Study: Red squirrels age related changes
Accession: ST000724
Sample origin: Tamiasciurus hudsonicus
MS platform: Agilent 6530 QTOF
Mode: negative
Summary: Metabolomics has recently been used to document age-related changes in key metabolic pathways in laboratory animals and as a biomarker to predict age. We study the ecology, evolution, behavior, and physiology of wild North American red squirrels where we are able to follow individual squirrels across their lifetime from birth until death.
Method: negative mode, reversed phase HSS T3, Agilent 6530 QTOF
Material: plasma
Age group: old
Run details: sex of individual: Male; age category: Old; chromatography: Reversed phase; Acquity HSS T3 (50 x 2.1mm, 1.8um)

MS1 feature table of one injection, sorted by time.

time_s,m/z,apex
1461,866.552,2.0e3
1461,944.564,1.8e3
1462,920.561,2.8e3
1463,734.514,5.4e3
1463,704.523,2.8e3
1463,720.498,4.3e3
1463,684.498,1.5e3
1463,912.505,1.4e3
1464,834.534,2.0e3
1464,698.512,1.8e3
1465,708.499,3.4e3
1465,644.546,1.5e3
1465,727.579,1.4e3
1466,710.512,4.0e3
1467,749.523,1.6e3
1469,686.512,1.7e3
1470,752.527,2.5e3
1470,782.499,1.8e3
1470,888.520,1.6e3
1470,518.290,1.6e3
1470,814.559,4.8e3
1470,726.513,4.4e3
1470,706.540,1.6e3
1471,870.549,7.3e3
1471,816.546,2.1e3
1471,834.528,2.0e3
1471,836.581,3.4e3
1471,231.931,1.4e3
1472,173.929,6.8e3
1472,353.343,6.9e3
1472,920.563,5.1e3
1472,728.531,2.1e3
1472,710.516,1.6e3
1473,873.645,3.8e3
1473,832.523,1.9e3
1474,790.556,5.5e3
1474,776.527,4.6e3
1474,912.460,1.4e3
1474,752.638,1.8e3
1478,896.564,8.1e3
